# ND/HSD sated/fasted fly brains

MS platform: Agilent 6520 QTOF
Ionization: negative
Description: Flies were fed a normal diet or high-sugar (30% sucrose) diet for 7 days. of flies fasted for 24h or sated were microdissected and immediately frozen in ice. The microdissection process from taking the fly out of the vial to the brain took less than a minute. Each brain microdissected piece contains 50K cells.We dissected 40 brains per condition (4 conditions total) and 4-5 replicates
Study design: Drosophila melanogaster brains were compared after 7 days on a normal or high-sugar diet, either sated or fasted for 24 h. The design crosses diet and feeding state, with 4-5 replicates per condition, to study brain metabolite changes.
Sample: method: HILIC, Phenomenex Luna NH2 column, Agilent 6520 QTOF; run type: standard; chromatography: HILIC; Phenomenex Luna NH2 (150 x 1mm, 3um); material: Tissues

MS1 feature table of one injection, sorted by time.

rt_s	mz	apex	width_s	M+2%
2032	139.007	1.2e3	31	-
2032	335.902	1.1e3	101	-
2032	241.216	8.3e2	28	-
2032	135.970	8.2e2	26	-
2032	256.233	8.1e2	14	-
2032	395.868	6.7e2	53	-
2032	1042.032	6.0e2	6	-
2033	969.000	9.1e2	68	-
2033	794.012	8.3e2	8	-
2033	727.993	8.1e2	127	-
2033	173.076	7.7e2	36	-
2033	962.999	5.6e2	26	-
2033	881.029	5.6e2	22	-
2033	994.029	5.0e2	87	-
2034	235.182	1.2e3	22	-
2034	312.901	9.6e2	86	-
2034	398.865	6.2e2	12	-
2034	353.857	5.6e2	35	-
2034	365.886	5.5e2	20	-
2035	442.862	5.8e2	5	-
2035	371.864	5.7e2	15	-
2035	290.906	5.4e2	30	-
2035	293.178	4.8e2	11	-
2036	233.046	8.3e2	6	-
2036	174.059	6.5e2	22	-
2036	275.103	6.2e2	12	-
2036	152.033	4.9e2	10	-
2037	311.904	8.0e2	8	-
2037	165.022	7.4e2	13	-
2037	94.981	6.2e2	39	-
2037	476.836	6.2e2	11	-
2037	338.896	6.1e2	23	-
2037	138.018	5.6e2	22	-
2037	286.099	5.3e2	15	-
2037	908.053	5.1e2	47	-
2038	366.886	1.3e3	88	-
2038	272.880	6.9e2	25	-
2038	330.988	6.6e2	14	-
2039	152.931	1.1e3	20	-
2039	372.865	7.8e2	28	-
2039	334.142	5.1e2	25	-
2039	380.974	4.9e2	15	-
2040	139.005	8.3e2	7	-
2040	271.081	6.9e2	44	-
2040	1062.016	5.3e2	24	-
2040	1036.039	4.9e2	9	-
2041	138.936	6.6e2	62	-
2042	356.996	5.0e2	9	-
2043	325.018	9.1e2	90	-
2043	262.069	5.4e2	23	-
2043	1010.023	5.4e2	52	-
2043	709.941	5.3e2	26	-
2043	398.859	5.3e2	12	-
2044	205.054	4.9e2	24	-
2045	116.999	5.6e2	11	-
2046	115.076	1.2e3	85	-
2046	212.917	9.3e2	10	-
2046	311.900	8.0e2	15	-
2046	365.890	5.5e2	17	-
2047	214.913	1.2e3	122	-
2047	173.078	7.7e2	8	-
2047	605.997	7.4e2	31	-
2047	435.081	7.2e2	6	-
2047	293.177	6.3e2	29	-
2047	390.812	5.7e2	33	-
2047	327.011	5.6e2	42	-
2048	114.926	1.0e3	50	-
2048	248.043	5.1e2	14	-
2048	211.065	5.0e2	5	-
2049	294.891	1.0e3	8	-
2049	490.799	7.6e2	44	-
2049	256.236	6.9e2	21	-
2049	325.180	5.6e2	6	-
2049	345.009	5.5e2	4	-
2050	339.030	6.9e2	9	-
2050	275.111	5.9e2	13	-
2050	827.981	5.6e2	16	-
2051	263.048	7.3e2	10	-
2052	233.044	8.7e2	14	-
2052	435.085	8.6e2	5	-
2052	388.810	6.1e2	8	-
2052	225.079	6.0e2	7	-
2052	211.926	5.1e2	9	-
2053	366.890	9.7e2	11	-
2053	194.937	7.5e2	14	-
2053	290.910	5.6e2	4	-
2053	284.269	5.2e2	11	-
2053	442.867	5.1e2	26	-
2053	353.855	4.8e2	9	-
2054	397.868	7.0e2	14	-
2054	161.029	4.8e2	32	-
2055	398.864	7.2e2	6	-
2055	1003.927	4.9e2	27	-
2055	158.125	4.8e2	24	-
2055	473.843	4.8e2	41	-
2056	435.081	9.6e2	6	-
2056	116.961	7.2e2	33	-
2056	138.020	7.1e2	21	-
2056	155.060	5.1e2	50	-
2056	315.252	4.8e2	14	-
